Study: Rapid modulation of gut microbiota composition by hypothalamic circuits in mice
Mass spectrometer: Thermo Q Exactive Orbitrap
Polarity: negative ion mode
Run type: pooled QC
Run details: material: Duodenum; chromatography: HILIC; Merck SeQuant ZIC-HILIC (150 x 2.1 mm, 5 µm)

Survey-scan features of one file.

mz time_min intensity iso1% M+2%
179.9037 0.62 9.6e4 - -
223.9004 0.62 6.5e4 - -
204.9326 0.62 2.7e4 - -
130.9938 0.62 2.1e4 - -
195.9543 0.62 1.8e4 - -
112.8973 0.62 1.7e4 - -
154.9327 0.67 2.6e4 - -
91.0189 0.67 2.3e4 - -
177.9138 0.67 2.1e4 - -
109.0169 0.67 1.9e4 - -
148.0528 0.67 1.5e4 - -
91.0278 0.72 1.4e5 - -
183.0005 0.72 9.8e4 - -
118.9320 0.72 5.0e4 - -
166.8341 0.72 4.6e4 - -
233.9304 0.72 2.4e4 - -
405.1957 0.78 1.5e5 - -
140.0114 0.78 4.9e4 - -
309.1738 0.83 3.2e5 - -
337.2056 0.83 6.2e4 - -
347.1867 0.89 2.6e5 - -
437.3637 0.89 2.1e5 - -
391.1786 0.95 1.7e5 - -
363.1816 0.95 1.2e5 - -
416.2650 0.95 1.1e5 - -
327.2183 0.95 1.0e5 - -
349.2409 1.00 3.4e5 - -
393.1930 1.00 2.5e5 - -
159.0673 1.00 2.1e5 - -
117.0570 1.00 1.5e5 - -
79.9564 1.00 5.6e4 - -
91.0221 1.00 2.9e4 - -
96.0099 1.06 4.1e5 - -
501.2877 1.06 2.5e5 - -
166.0155 1.06 2.4e5 - -
139.0049 1.06 1.6e5 - -
340.1186 1.12 5.2e5 13 -
313.0993 1.12 2.8e5 - -
187.8617 1.12 2.2e5 - -
331.1222 1.12 1.7e5 - -
137.0001 1.12 9.8e4 - -
94.9726 1.12 5.1e4 - -
121.0308 1.17 4.6e5 - -
138.0209 1.17 2.4e5 - -
189.8588 1.17 1.3e5 - -
185.0829 1.17 9.6e4 - -
470.2757 1.17 7.8e4 - -
214.8804 1.17 6.5e4 - -
137.0116 1.17 3.6e4 - -
142.9828 1.17 2.6e4 - -
140.9873 1.23 3.8e5 - -
103.0410 1.23 3.3e5 - -
121.0056 1.23 3.0e5 - -
281.0988 1.23 2.5e5 - -
392.2293 1.23 2.0e5 - -
118.0172 1.23 1.7e5 - -
148.0450 1.23 1.6e5 - -
106.0422 1.23 1.5e5 - -
159.1037 1.23 1.3e5 - -
146.9671 1.23 1.0e5 - -
136.0528 1.23 8.4e4 - -
63.9925 1.23 8.1e4 - -
140.0114 1.23 7.7e4 - -
146.0372 1.23 5.2e4 - -
161.9147 1.23 4.4e4 - -
391.2850 1.29 4.0e5 - -
126.9303 1.29 2.2e5 - -
191.0104 1.29 1.8e5 - -
271.2274 1.29 1.8e5 - -
227.1293 1.29 1.5e5 - -
109.0420 1.29 1.4e5 - -
383.3531 1.29 1.1e5 - -
62.9853 1.29 4.3e4 - -
123.0213 1.29 3.7e4 - -
134.0008 1.34 4.2e5 - -
287.0357 1.34 2.9e5 - -
137.0256 1.34 2.6e5 - -
61.9863 1.34 2.5e5 - -
501.3213 1.34 2.5e5 - -
387.2389 1.34 2.0e5 - -
199.0984 1.34 1.8e5 - -
371.2442 1.34 1.4e5 - -
157.0517 1.34 1.2e5 - -
183.0567 1.34 1.2e5 - -
436.2548 1.34 1.1e5 - -
100.0048 1.34 6.4e4 - -
122.9771 1.34 6.0e4 - -
149.0473 1.34 3.7e4 - -
100.9346 1.40 4.7e5 - -
375.2752 1.40 2.1e5 - -
115.9219 1.40 1.9e5 - -
94.0054 1.40 1.9e5 - -
140.0365 1.40 9.7e4 - -
145.0518 1.45 5.5e5 - -
144.0677 1.45 4.8e5 - -
293.1787 1.45 4.7e5 - -
389.2545 1.45 2.1e5 - -
161.0466 1.45 2.0e5 - -
173.0829 1.45 1.8e5 - -
165.0315 1.45 1.7e5 - -
169.8350 1.45 1.4e5 - -
110.0009 1.45 1.4e5 - -
222.0157 1.45 1.3e5 - -
128.9303 1.45 1.2e5 - -
178.0269 1.45 1.2e5 - -
135.0212 1.45 9.4e4 - -
151.0160 1.45 6.5e4 - -
434.2373 1.51 4.4e5 - -
443.2566 1.51 4.1e5 - -
204.0671 1.51 3.9e5 - -
313.0990 1.51 3.3e5 - -
183.0052 1.51 2.7e5 - -
116.9084 1.51 2.6e5 - -
118.9053 1.51 2.2e5 - -
79.9569 1.51 2.1e5 - -
403.2350 1.51 2.0e5 - -
311.1686 1.51 2.0e5 - -
173.0465 1.51 1.9e5 - -
142.0519 1.51 1.8e5 - -
80.9630 1.51 1.7e5 - -
191.9949 1.51 1.7e5 - -
159.0674 1.51 1.7e5 - -
171.0673 1.51 1.5e5 - -
251.0594 1.51 1.2e5 - -
160.8982 1.51 9.4e4 - -
187.0621 1.51 6.4e4 - -
393.1944 1.56 2.1e5 - -
583.2944 1.56 1.6e5 - -
186.0464 1.56 1.2e5 - -
90.9901 1.56 4.3e4 - -
122.0261 1.56 4.2e4 - -
91.0176 1.56 3.7e4 - -
130.0424 1.56 2.6e4 - -
353.0336 1.62 1.2e5 - -
239.0267 1.62 3.9e4 - -
385.1870 1.67 4.8e5 - -
219.0150 1.67 4.6e5 - -
252.0878 1.67 3.9e5 - -
401.2182 1.67 3.4e5 - -
263.0406 1.67 2.7e5 - -
261.0072 1.67 2.6e5 - -
413.2184 1.67 1.6e5 - -
469.2805 1.67 1.4e5 - -
118.0524 1.67 3.2e4 - -
152.9971 1.72 5.0e5 - -
137.0369 1.72 4.3e5 - -
243.9680 1.72 4.3e5 15 -
197.8086 1.72 2.8e5 - -
273.0375 1.72 1.8e5 - -
199.8056 1.72 1.6e5 - -
174.0782 1.72 1.4e5 - -
388.1800 1.72 1.3e5 - -
275.0348 1.72 5.0e4 - -
90.9924 1.72 4.2e4 - -
343.1763 1.78 4.4e5 - -
380.1592 1.78 3.9e5 - -
71.0139 1.78 3.1e5 - -
188.0936 1.78 2.5e5 - -
187.0257 1.78 1.8e5 - -
379.2126 1.78 1.6e5 - -
465.3220 1.78 1.2e5 - -
377.1971 1.78 1.2e5 - -
230.1035 1.78 1.2e5 - -
157.0130 1.78 1.1e5 - -
492.2779 1.78 1.1e5 - -
189.0776 1.78 1.0e5 - -
159.0309 1.83 3.5e5 - -
152.9875 1.83 1.5e5 - -
527.2666 1.83 7.9e4 - -
413.1819 1.89 5.0e5 - -
274.0387 1.89 3.6e5 - -
164.8371 1.89 3.4e5 - -
366.1017 1.89 2.8e5 - -
175.0257 1.89 2.8e5 - -
346.1693 1.89 2.7e5 - -
269.0243 1.89 2.7e5 - -
389.0909 1.89 2.4e5 - -
480.2787 1.89 1.5e5 28 -
595.2766 1.89 1.2e5 - -
189.8587 1.89 1.2e5 - -
639.4123 1.89 9.9e4 - -
545.2773 1.89 9.2e4 - -
516.2782 1.89 8.8e4 - -
244.9855 1.89 8.3e4 - -
885.5522 1.89 7.4e4 - -
418.2268 1.89 7.3e4 - -
158.8477 1.89 5.8e4 - -
88.9883 1.89 5.7e4 - -
82.9723 1.94 2.6e5 - -
255.8219 1.94 1.2e5 - -
91.0104 1.94 1.2e5 - -
294.0466 1.94 1.1e5 - -
416.2111 1.94 1.1e5 - -
223.0092 1.94 7.8e4 - -
158.0833 1.94 6.9e4 - -
113.0258 1.94 5.1e4 - -
195.0343 1.94 4.2e4 - -
227.1042 2.00 4.5e5 - -
195.8115 2.00 2.9e5 - -
367.0854 2.00 2.1e5 - -
